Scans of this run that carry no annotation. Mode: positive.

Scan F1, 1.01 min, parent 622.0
mzs = [188.1, 456.0, 478.0, 480.2, 524.3, 540.0, 549.4, 554.9, 582.3, 586.4, 602.3, 614.0, 615.4, 618.3, 618.5, 618.6, 618.9, 619.3, 619.4, 619.9, 620.3, 620.4, 621.7, 621.9, 622.0, 622.2, 622.4, 622.4]
intensities = [2, 2, 2, 2, 2, 2, 2, 3, 3, 2, 2, 2, 2, 2, 2, 2, 2, 2, 13, 2, 7, 11, 3, 2, 100, 2, 2, 10]

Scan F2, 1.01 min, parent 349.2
mzs = [146.3, 195.9, 209.2, 216.9, 282.9, 317.6, 341.5, 347.1, 347.2, 347.2, 348.8, 348.9, 349.0, 349.2]
intensities = [9, 6, 6, 6, 7, 7, 6, 6, 8, 6, 6, 6, 6, 100]

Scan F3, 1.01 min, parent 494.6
mzs = [51.5, 141.0, 155.0, 159.0, 162.6, 201.9, 216.9, 221.1, 227.0, 242.3, 243.3, 270.3, 275.0, 288.9, 310.9, 341.9, 342.8, 343.2, 388.4, 436.2, 450.9, 452.5, 456.0, 469.3, 470.8, 472.8, 492.6, 494.6]
intensities = [2, 1, 1, 1, 1, 1, 2, 2, 5, 2, 1, 3, 2, 11, 1, 1, 1, 2, 1, 2, 2, 2, 2, 1, 1, 2, 2, 100]

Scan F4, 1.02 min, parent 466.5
mzs = [62.4, 144.1, 250.9, 252.2, 273.1, 275.1, 295.0, 330.9, 333.9, 344.9, 357.1, 365.1, 374.8, 378.1, 381.6, 383.2, 385.1, 401.2, 405.3, 419.2, 421.0, 423.2, 431.1, 431.5, 461.9, 464.8, 466.5, 466.7]
intensities = [5, 4, 5, 4, 4, 5, 4, 4, 5, 5, 6, 6, 4, 4, 5, 8, 5, 5, 4, 5, 5, 5, 5, 4, 5, 4, 100, 5]

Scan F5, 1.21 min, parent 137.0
mzs = [46.2, 47.2, 65.2, 85.3, 90.5, 98.0, 98.5, 99.5, 105.5, 107.0, 107.5, 108.0, 108.0, 108.5, 109.0, 113.5, 115.0, 116.0, 116.0, 116.5, 117.0, 117.5, 118.5, 124.0, 125.0, 126.0, 127.5, 135.0]
intensities = [5, 5, 5, 4, 13, 31, 5, 12, 6, 52, 10, 5, 6, 25, 6, 5, 5, 5, 100, 6, 10, 5, 7, 5, 19, 5, 6, 8]

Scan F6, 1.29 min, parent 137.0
mzs = [48.2, 59.2, 90.5, 98.0, 99.5, 103.7, 106.9, 107.0, 107.1, 108.0, 108.0, 108.5, 108.6, 109.0, 109.0, 114.5, 116.0, 116.5, 116.5, 117.0, 117.5, 124.0, 125.0, 126.0, 127.5, 129.8, 131.5, 135.0]
intensities = [6, 6, 28, 28, 47, 7, 8, 79, 6, 6, 7, 61, 7, 8, 7, 7, 100, 7, 9, 7, 9, 7, 19, 7, 18, 6, 7, 15]

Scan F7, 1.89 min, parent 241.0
mzs = [120.1, 127.1, 129.0, 131.0, 137.1, 148.9, 153.1, 156.1, 163.0, 164.0, 165.0, 179.1, 180.1, 181.0, 182.0, 189.1, 195.1, 198.0, 199.0, 199.4, 200.0, 209.8, 218.1, 220.9, 223.0, 236.6, 239.1, 239.1]
intensities = [6, 8, 10, 8, 8, 7, 7, 8, 100, 6, 8, 6, 6, 34, 8, 7, 7, 7, 11, 8, 7, 8, 6, 6, 7, 9, 7, 7]

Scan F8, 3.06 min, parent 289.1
mzs = [81.3, 93.3, 98.1, 128.1, 133.1, 156.0, 171.0, 179.1, 191.1, 196.2, 202.0, 211.1, 220.9, 229.1, 246.1, 250.1, 251.7, 253.8, 254.5, 257.1, 259.2, 262.2, 267.0, 286.3, 287.1, 287.2, 289.1, 289.3]
intensities = [7, 7, 7, 7, 7, 7, 7, 9, 7, 10, 7, 7, 11, 17, 8, 6, 7, 7, 7, 14, 6, 7, 9, 7, 7, 9, 100, 7]

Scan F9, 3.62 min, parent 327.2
mzs = [109.0, 143.6, 153.0, 161.1, 175.0, 185.0, 193.2, 198.2, 224.5, 233.1, 235.1, 236.5, 246.9, 247.1, 253.1, 256.9, 265.1, 267.3, 288.9, 289.6, 297.1, 297.1, 297.5, 325.2, 325.2, 325.2, 327.1, 327.2]
intensities = [7, 9, 7, 8, 7, 8, 9, 9, 9, 8, 9, 9, 7, 8, 7, 8, 7, 7, 9, 8, 8, 24, 8, 9, 8, 12, 8, 100]

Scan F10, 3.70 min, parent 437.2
mzs = [108.0, 119.1, 127.0, 172.1, 187.1, 192.6, 203.5, 220.9, 243.9, 261.7, 276.0, 287.0, 292.9, 327.3, 337.2, 360.2, 372.8, 396.0, 399.2, 405.0, 408.2, 420.2, 420.7, 428.1, 434.3, 436.8, 437.1, 437.2]
intensities = [5, 5, 6, 5, 5, 5, 5, 5, 5, 5, 6, 5, 6, 5, 5, 5, 5, 5, 5, 5, 5, 5, 6, 5, 7, 5, 5, 100]

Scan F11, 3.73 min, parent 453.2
mzs = [121.1, 150.5, 199.1, 240.9, 297.4, 305.0, 308.9, 315.1, 334.0, 342.2, 350.2, 350.9, 372.4, 374.2, 376.1, 389.8, 393.1, 405.1, 417.3, 420.1, 423.3, 449.2, 450.3, 451.3, 451.3, 453.1, 453.2, 453.3]
intensities = [5, 6, 5, 6, 4, 5, 4, 5, 5, 4, 4, 4, 5, 4, 4, 5, 5, 5, 4, 4, 6, 5, 4, 5, 5, 4, 100, 4]

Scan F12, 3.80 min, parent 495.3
mzs = [164.2, 165.1, 212.1, 227.0, 235.1, 236.0, 253.1, 254.1, 267.1, 271.1, 273.0, 285.1, 287.0, 300.0, 303.1, 306.2, 360.2, 369.1, 373.2, 381.1, 389.1, 401.5, 404.1, 409.1, 451.2, 468.8, 495.3, 495.6]
intensities = [8, 8, 8, 8, 11, 11, 14, 9, 17, 12, 8, 19, 9, 8, 10, 9, 8, 8, 9, 8, 8, 8, 10, 11, 11, 8, 100, 8]

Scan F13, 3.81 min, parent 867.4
mzs = [273.1, 274.1, 302.7, 314.7, 323.1, 341.6, 437.2, 452.1, 453.1, 453.2, 453.3, 453.3, 453.4, 454.2, 455.2, 456.2, 457.2, 586.2, 641.2, 645.3, 741.7, 758.9, 761.5, 789.7, 801.5, 804.7, 814.2, 850.1]
intensities = [10, 4, 5, 4, 4, 5, 7, 4, 3, 100, 4, 4, 4, 44, 15, 3, 4, 4, 4, 4, 4, 3, 3, 5, 4, 3, 4, 4]

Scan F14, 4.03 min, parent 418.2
mzs = [48.3, 57.4, 113.1, 119.1, 128.9, 132.1, 133.1, 203.0, 203.1, 227.0, 237.2, 256.1, 266.1, 282.9, 285.2, 293.1, 331.1, 334.4, 350.9, 355.2, 373.2, 387.0, 392.2, 392.6, 407.2, 415.2, 416.2, 418.2]
intensities = [9, 9, 7, 7, 8, 8, 7, 9, 7, 8, 9, 7, 7, 7, 8, 7, 8, 7, 8, 10, 9, 7, 8, 9, 8, 7, 12, 100]

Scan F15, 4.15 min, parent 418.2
mzs = [91.4, 95.6, 100.8, 112.5, 157.0, 180.0, 215.0, 225.1, 227.0, 252.9, 262.7, 273.1, 299.2, 309.2, 309.6, 318.1, 330.9, 366.2, 366.6, 369.1, 380.9, 381.4, 382.2, 387.4, 387.4, 403.2, 412.6, 418.2]
intensities = [1, 1, 1, 1, 1, 1, 2, 1, 1, 1, 1, 1, 1, 1, 1, 2, 1, 1, 1, 1, 1, 1, 2, 1, 1, 1, 1, 100]

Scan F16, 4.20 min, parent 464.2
mzs = [87.4, 118.0, 157.1, 181.0, 209.0, 220.1, 221.1, 243.0, 248.9, 289.0, 315.2, 324.2, 332.2, 336.0, 342.9, 355.2, 378.4, 385.1, 394.9, 398.1, 401.2, 403.2, 408.2, 420.9, 423.1, 449.2, 462.2, 464.2]
intensities = [7, 7, 7, 6, 6, 8, 6, 8, 6, 9, 7, 10, 7, 8, 10, 7, 8, 10, 8, 7, 8, 6, 7, 6, 7, 9, 6, 100]

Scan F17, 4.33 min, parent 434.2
mzs = [75.9, 105.5, 133.1, 159.1, 170.0, 171.1, 218.9, 248.1, 278.9, 281.1, 281.2, 293.3, 314.1, 329.1, 331.2, 333.2, 356.9, 357.0, 358.9, 376.9, 379.3, 381.2, 391.1, 391.2, 405.2, 432.2, 434.1, 434.2]
intensities = [28, 44, 32, 34, 29, 32, 27, 39, 42, 27, 31, 31, 27, 30, 31, 37, 27, 28, 31, 33, 32, 37, 30, 31, 31, 47, 34, 100]

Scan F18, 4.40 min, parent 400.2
mzs = [98.1, 115.0, 130.9, 160.7, 161.1, 185.1, 189.5, 190.1, 197.1, 198.1, 201.1, 201.1, 211.1, 224.9, 229.1, 257.9, 262.9, 321.2, 324.9, 335.1, 338.2, 340.2, 358.2, 362.1, 369.2, 381.2, 397.2, 400.2]
intensities = [7, 8, 7, 6, 7, 6, 7, 7, 13, 11, 7, 8, 8, 7, 7, 7, 7, 7, 7, 7, 8, 11, 6, 8, 6, 7, 8, 100]

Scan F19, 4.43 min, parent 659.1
mzs = [152.0, 152.1, 164.6, 239.1, 275.2, 391.0, 407.2, 424.1, 425.1, 426.1, 431.2, 505.6, 524.5, 556.1, 557.3, 572.9, 574.2, 575.3, 579.8, 580.1, 581.4, 582.2, 596.0, 611.0, 623.1, 624.1, 655.3, 659.1]
intensities = [8, 8, 8, 8, 9, 8, 8, 50, 24, 16, 8, 8, 10, 8, 10, 9, 8, 9, 9, 10, 10, 8, 9, 8, 11, 16, 8, 100]

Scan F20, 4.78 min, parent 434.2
mzs = [138.6, 143.3, 165.1, 209.1, 210.9, 214.0, 214.7, 228.0, 263.4, 267.1, 279.1, 320.9, 326.9, 368.9, 375.9, 392.2, 393.7, 393.9, 397.9, 398.5, 400.7, 406.4, 417.1, 424.4, 431.3, 432.3, 433.9, 434.2]
intensities = [8, 8, 7, 8, 7, 6, 8, 7, 7, 9, 7, 7, 9, 7, 6, 7, 6, 7, 8, 6, 8, 7, 8, 6, 11, 14, 6, 100]

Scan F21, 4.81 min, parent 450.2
mzs = [117.1, 129.1, 147.1, 173.1, 194.2, 230.7, 238.3, 249.1, 289.1, 300.0, 310.9, 328.9, 350.6, 353.0, 354.2, 355.1, 358.4, 374.9, 379.0, 403.1, 406.9, 414.0, 414.3, 419.2, 420.6, 444.1, 450.2, 450.2]
intensities = [5, 4, 4, 5, 5, 6, 5, 5, 4, 5, 7, 5, 5, 5, 5, 5, 5, 5, 4, 5, 5, 5, 28, 5, 4, 5, 13, 100]

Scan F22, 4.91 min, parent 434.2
mzs = [108.1, 123.4, 129.1, 157.1, 218.0, 265.9, 283.3, 286.8, 296.3, 317.2, 321.1, 337.1, 338.2, 345.2, 350.9, 365.2, 371.7, 374.2, 375.2, 387.1, 389.3, 392.2, 415.0, 423.1, 432.2, 432.3, 433.9, 434.2]
intensities = [1, 1, 1, 1, 1, 1, 1, 1, 1, 1, 1, 1, 2, 1, 1, 1, 1, 2, 1, 1, 1, 1, 1, 1, 1, 1, 1, 100]

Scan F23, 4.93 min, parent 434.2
mzs = [169.1, 180.1, 197.1, 232.0, 276.9, 282.9, 292.8, 298.8, 304.2, 318.1, 321.8, 322.2, 339.2, 346.2, 350.1, 351.1, 351.2, 368.1, 370.4, 374.2, 405.3, 412.9, 418.2, 423.2, 424.3, 434.0, 434.2, 434.3]
intensities = [1, 1, 1, 1, 1, 1, 1, 1, 1, 1, 1, 1, 1, 1, 1, 1, 1, 1, 1, 4, 1, 1, 1, 1, 1, 1, 100, 1]

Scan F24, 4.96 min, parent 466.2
mzs = [127.1, 182.1, 209.9, 227.0, 243.0, 262.9, 264.1, 326.3, 333.1, 337.1, 341.3, 356.0, 365.2, 371.8, 374.0, 374.5, 394.0, 406.2, 415.1, 415.9, 423.3, 442.2, 454.2, 463.2, 464.2, 466.2, 466.4, 466.5]
intensities = [5, 5, 5, 5, 4, 4, 6, 4, 5, 4, 5, 5, 6, 6, 5, 5, 4, 4, 4, 4, 5, 7, 6, 5, 4, 100, 4, 4]

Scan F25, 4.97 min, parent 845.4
mzs = [90.3, 203.8, 249.8, 252.4, 262.2, 267.0, 302.2, 338.2, 345.0, 374.2, 375.2, 377.2, 422.6, 430.3, 434.2, 435.0, 435.2, 436.2, 437.2, 577.9, 578.3, 681.3, 702.9, 725.2, 748.9, 753.7, 782.8, 785.7]
intensities = [6, 6, 6, 8, 5, 6, 7, 7, 5, 6, 6, 6, 6, 9, 100, 6, 37, 23, 17, 6, 5, 7, 9, 6, 7, 6, 6, 6]

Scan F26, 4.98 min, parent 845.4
mzs = [145.1, 180.8, 258.2, 272.7, 285.1, 291.3, 339.2, 349.4, 374.2, 376.2, 376.2, 377.2, 379.2, 409.0, 416.0, 430.3, 433.9, 434.2, 435.2, 435.3, 436.2, 437.2, 438.2, 453.9, 491.0, 712.8, 724.7, 753.7]
intensities = [3, 3, 3, 3, 3, 3, 3, 3, 3, 5, 3, 3, 3, 3, 3, 2, 2, 100, 12, 3, 38, 6, 3, 2, 3, 3, 3, 3]

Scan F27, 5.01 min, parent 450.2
mzs = [109.0, 112.9, 117.0, 129.1, 227.0, 288.9, 314.9, 341.3, 343.9, 364.9, 371.2, 373.1, 382.7, 414.3, 428.2, 430.2, 433.2, 448.2, 448.3, 450.2]
intensities = [9, 6, 7, 5, 8, 6, 6, 7, 6, 7, 6, 5, 6, 5, 5, 6, 5, 9, 4, 100]

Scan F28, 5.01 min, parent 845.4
mzs = [434.2, 435.2, 436.2, 437.2]
intensities = [100, 23, 38, 11]

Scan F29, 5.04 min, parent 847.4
mzs = [133.1, 159.0, 161.3, 187.9, 223.3, 258.1, 338.2, 339.2, 352.8, 376.2, 412.2, 415.2, 434.2, 435.2, 436.2, 437.2, 438.2, 466.2, 482.8, 661.7, 663.1, 743.9, 763.2, 765.8, 769.7, 778.3, 779.7, 807.9]
intensities = [5, 5, 4, 7, 4, 5, 11, 9, 5, 4, 4, 5, 100, 24, 72, 17, 4, 4, 4, 5, 5, 4, 4, 6, 4, 5, 6, 4]

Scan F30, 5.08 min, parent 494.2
mzs = [82.3, 116.4, 124.9, 156.1, 158.8, 172.1, 175.1, 220.9, 242.1, 260.9, 282.9, 288.9, 327.7, 357.0, 365.2, 374.2, 406.5, 415.0, 423.4, 432.2, 434.2, 436.2, 466.0, 469.1, 483.8, 492.2, 494.2, 494.6]
intensities = [8, 6, 6, 6, 9, 8, 6, 7, 6, 6, 8, 13, 7, 6, 6, 6, 7, 6, 7, 6, 11, 7, 7, 6, 6, 41, 100, 17]

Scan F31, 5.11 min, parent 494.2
mzs = [98.2, 140.9, 148.0, 156.0, 162.9, 227.1, 236.9, 266.2, 270.0, 281.1, 296.9, 337.2, 366.5, 396.9, 409.0, 409.2, 414.0, 416.3, 424.9, 434.2, 436.2, 446.2, 466.4, 473.8, 491.2, 492.2, 492.7, 494.2]
intensities = [4, 4, 5, 5, 4, 4, 4, 5, 4, 4, 5, 5, 6, 4, 4, 4, 4, 4, 4, 8, 4, 4, 6, 4, 4, 41, 5, 100]

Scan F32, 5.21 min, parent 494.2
mzs = [143.0, 161.1, 202.1, 245.1, 267.1, 281.1, 282.7, 288.2, 288.9, 323.3, 338.2, 339.2, 374.2, 376.2, 396.2, 398.2, 414.2, 421.2, 432.2, 433.4, 434.2, 435.2, 436.2, 446.2, 463.4, 492.0, 492.2, 494.2]
intensities = [1, 1, 1, 1, 1, 1, 1, 1, 1, 1, 1, 1, 1, 1, 1, 1, 1, 1, 1, 1, 9, 2, 3, 1, 1, 1, 5, 100]

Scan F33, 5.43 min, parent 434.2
mzs = [180.2, 184.4, 189.0, 191.1, 242.9, 247.1, 252.6, 265.1, 308.0, 321.9, 322.1, 331.2, 359.2, 373.4, 375.2, 376.2, 386.9, 394.6, 405.2, 409.3, 412.7, 417.5, 426.2, 428.2, 431.3, 432.2, 432.2, 434.2]
intensities = [4, 4, 4, 4, 3, 5, 4, 6, 4, 4, 3, 4, 4, 5, 5, 4, 4, 4, 4, 4, 4, 5, 5, 4, 8, 6, 4, 100]

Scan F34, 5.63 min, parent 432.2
mzs = [134.1, 159.0, 173.1, 221.1, 225.1, 226.9, 264.2, 288.9, 294.2, 305.1, 308.2, 317.2, 323.2, 328.0, 337.9, 338.0, 349.9, 356.0, 365.4, 366.1, 367.9, 372.2, 373.2, 378.7, 408.8, 430.3, 430.7, 432.2]
intensities = [4, 6, 4, 5, 4, 15, 5, 4, 5, 4, 4, 4, 4, 4, 5, 4, 5, 4, 4, 5, 5, 5, 4, 5, 6, 7, 5, 100]

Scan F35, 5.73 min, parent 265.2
mzs = [56.6, 109.1, 115.3, 121.1, 132.9, 145.3, 160.0, 184.6, 185.0, 190.1, 198.3, 200.9, 205.1, 205.2, 207.0, 208.9, 216.9, 217.0, 221.9, 225.9, 241.1, 243.1, 247.2, 250.1, 251.0, 263.1, 263.2, 265.2]
intensities = [7, 7, 6, 8, 6, 8, 11, 6, 6, 7, 9, 6, 7, 7, 7, 7, 6, 6, 6, 6, 8, 6, 6, 6, 8, 24, 7, 100]

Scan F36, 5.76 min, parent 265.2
mzs = [52.5, 120.9, 133.0, 139.1, 152.9, 153.0, 163.0, 173.0, 177.1, 177.5, 179.0, 204.0, 204.0, 206.9, 212.6, 212.9, 214.9, 227.0, 232.9, 244.1, 245.1, 245.9, 247.2, 256.2, 263.1, 263.1, 265.1, 265.2]
intensities = [4, 4, 4, 4, 4, 5, 5, 4, 4, 5, 4, 3, 4, 4, 4, 4, 3, 4, 4, 5, 4, 3, 3, 4, 4, 15, 3, 100]

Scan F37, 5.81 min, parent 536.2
mzs = [80.6, 107.1, 135.7, 154.4, 157.9, 167.9, 170.0, 207.1, 208.3, 235.0, 267.2, 278.2, 279.2, 281.0, 282.0, 283.0, 283.0, 284.0, 296.1, 309.0, 319.6, 347.2, 350.9, 440.2, 444.2, 468.5, 527.7, 536.2]
intensities = [7, 7, 9, 7, 7, 7, 7, 9, 6, 7, 6, 20, 8, 53, 20, 7, 24, 8, 7, 9, 7, 7, 7, 7, 8, 7, 8, 100]

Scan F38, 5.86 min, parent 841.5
mzs = [227.0, 432.2, 433.2, 434.2, 435.2, 436.2]
intensities = [3, 100, 23, 29, 7, 3]

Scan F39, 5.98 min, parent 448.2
mzs = [193.9, 227.0, 246.6, 249.8, 298.9, 335.1, 337.6, 347.2, 362.0, 367.0, 367.1, 373.2, 381.9, 385.9, 386.2, 397.2, 398.1, 401.2, 414.3, 414.6, 423.1, 437.2, 441.7, 445.2, 446.2, 446.2, 448.0, 448.2]
intensities = [10, 10, 11, 9, 9, 10, 10, 9, 9, 12, 10, 10, 10, 14, 9, 9, 15, 12, 10, 12, 9, 10, 10, 9, 9, 10, 9, 100]

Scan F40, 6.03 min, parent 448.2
mzs = [181.1, 217.1, 227.0, 244.0, 250.7, 264.9, 290.4, 298.2, 337.6, 378.5, 379.0, 379.9, 381.2, 383.2, 385.7, 388.2, 389.9, 390.1, 401.2, 402.1, 403.1, 403.2, 418.9, 442.2, 445.4, 446.2, 446.3, 448.2]
intensities = [4, 4, 4, 4, 4, 4, 4, 4, 4, 4, 4, 5, 5, 5, 5, 4, 4, 4, 8, 4, 4, 4, 4, 4, 4, 43, 5, 100]

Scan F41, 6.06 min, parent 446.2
mzs = [79.0, 98.7, 161.1, 162.1, 168.1, 170.9, 201.9, 225.2, 226.9, 227.0, 276.3, 307.2, 310.9, 319.8, 346.9, 349.7, 375.1, 381.0, 383.2, 405.0, 409.2, 410.3, 413.1, 425.2, 440.8, 444.3, 446.2, 446.2]
intensities = [2, 2, 2, 2, 2, 2, 2, 2, 2, 2, 2, 2, 2, 2, 2, 2, 2, 2, 2, 2, 2, 4, 2, 2, 2, 2, 2, 100]

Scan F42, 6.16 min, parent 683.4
mzs = [157.1, 159.0, 227.0, 273.1, 313.0, 347.0, 350.2, 359.1, 365.1, 384.1, 419.2, 461.8, 470.3, 471.1, 505.2, 530.7, 552.8, 552.8, 590.8, 642.7, 643.0, 643.8, 648.0, 653.2, 665.4, 679.5, 680.5, 683.4]
intensities = [6, 5, 6, 7, 5, 7, 5, 6, 5, 6, 5, 5, 6, 7, 5, 5, 7, 5, 6, 6, 7, 5, 7, 5, 7, 5, 5, 100]

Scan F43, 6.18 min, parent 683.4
mzs = [159.0, 183.2, 226.6, 226.9, 272.9, 274.1, 294.9, 301.1, 326.9, 339.9, 351.4, 385.8, 433.1, 470.3, 545.1, 545.3, 546.9, 581.1, 597.3, 599.3, 610.8, 619.1, 627.2, 639.1, 663.4, 679.5, 683.4, 683.7]
intensities = [4, 3, 3, 5, 3, 3, 3, 3, 3, 3, 4, 3, 3, 3, 3, 3, 3, 3, 3, 3, 3, 3, 3, 3, 3, 3, 100, 3]

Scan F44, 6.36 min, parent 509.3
mzs = [48.5, 70.5, 105.1, 107.1, 127.0, 133.1, 136.1, 147.1, 162.1, 164.1, 164.1, 190.1, 192.1, 234.2, 243.1, 247.1, 377.7, 428.3, 435.2, 436.2, 500.1, 505.4, 506.3, 506.4, 507.3, 507.3, 509.3, 509.3]
intensities = [4, 4, 4, 7, 5, 4, 4, 4, 4, 15, 5, 4, 6, 4, 4, 5, 4, 5, 5, 5, 4, 5, 81, 4, 67, 100, 23, 16]

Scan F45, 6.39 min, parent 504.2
mzs = [160.1, 164.1, 444.2, 445.2, 504.1, 504.2, 504.3]
intensities = [1, 1, 2, 1, 1, 1, 100]

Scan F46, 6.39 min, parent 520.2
mzs = [112.0, 151.1, 187.1, 244.9, 249.1, 256.1, 285.1, 296.9, 319.2, 336.9, 378.3, 408.7, 419.2, 422.2, 427.8, 434.2, 441.4, 441.8, 445.6, 454.7, 496.2, 501.3, 507.5, 517.4, 518.2, 518.4, 520.2, 520.4]
intensities = [5, 5, 6, 5, 6, 6, 8, 6, 9, 6, 5, 7, 6, 7, 6, 7, 7, 5, 7, 7, 7, 5, 6, 13, 7, 6, 100, 5]

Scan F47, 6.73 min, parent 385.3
mzs = [105.1, 134.0, 238.1, 246.9, 247.4, 251.2, 277.0, 284.2, 291.1, 301.5, 314.6, 316.1, 318.9, 320.1, 323.2, 331.3, 332.2, 333.9, 339.2, 340.9, 349.1, 350.2, 356.2, 356.2, 382.3, 385.2, 385.3, 385.4]
intensities = [7, 5, 5, 6, 6, 5, 6, 5, 5, 6, 7, 8, 5, 6, 9, 5, 7, 6, 6, 8, 8, 6, 5, 6, 6, 11, 100, 6]

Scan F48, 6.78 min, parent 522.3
mzs = [123.1, 127.1, 149.1, 154.1, 179.1, 232.9, 244.8, 300.9, 316.0, 317.3, 331.2, 366.9, 414.3, 417.2, 438.2, 442.3, 443.3, 444.3, 450.3, 452.3, 463.3, 486.3, 487.3, 491.9, 511.5, 520.3, 522.3, 522.6]
intensities = [2, 2, 2, 2, 2, 2, 2, 2, 2, 2, 2, 2, 4, 2, 2, 7, 3, 3, 3, 5, 2, 4, 3, 2, 2, 6, 100, 3]

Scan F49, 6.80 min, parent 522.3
mzs = [164.1, 169.1, 187.1, 238.2, 262.2, 276.1, 284.1, 391.7, 409.0, 414.3, 415.3, 417.8, 442.3, 443.3, 450.3, 451.3, 459.5, 468.3, 478.3, 479.3, 486.3, 487.3, 498.5, 507.5, 519.8, 521.9, 522.3, 522.6]
intensities = [1, 1, 1, 1, 1, 1, 1, 1, 1, 4, 1, 1, 6, 2, 1, 1, 1, 1, 1, 1, 5, 2, 1, 1, 1, 1, 100, 2]

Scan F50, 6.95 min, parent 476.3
mzs = [119.0, 135.1, 139.1, 163.1, 183.1, 199.1, 221.1, 225.9, 270.2, 282.9, 300.9, 300.9, 309.2, 321.1, 328.2, 329.7, 349.2, 360.9, 367.9, 392.2, 399.4, 405.2, 409.1, 410.3, 427.4, 451.3, 476.2, 476.3]
intensities = [6, 6, 6, 6, 6, 5, 5, 6, 6, 6, 6, 7, 6, 6, 6, 8, 6, 7, 5, 6, 6, 5, 6, 6, 5, 6, 6, 100]

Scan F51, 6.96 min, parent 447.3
mzs = [105.1, 121.1, 189.1, 198.8, 214.9, 226.9, 228.0, 244.9, 285.0, 285.3, 301.0, 308.9, 309.1, 325.3, 349.2, 354.5, 364.9, 371.2, 372.2, 384.1, 391.6, 398.7, 405.1, 420.9, 437.2, 442.9, 444.3, 447.3]
intensities = [9, 8, 7, 6, 8, 8, 7, 7, 7, 7, 10, 7, 7, 6, 6, 7, 7, 8, 8, 9, 7, 6, 6, 8, 6, 7, 5, 100]

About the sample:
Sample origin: Cyanobacteria
Mass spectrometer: maXis
Preparation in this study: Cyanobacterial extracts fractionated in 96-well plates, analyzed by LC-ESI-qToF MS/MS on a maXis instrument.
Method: LC-ESI-qToF MS/MS, maXis
Dataset: Cyanobacteria
MassIVE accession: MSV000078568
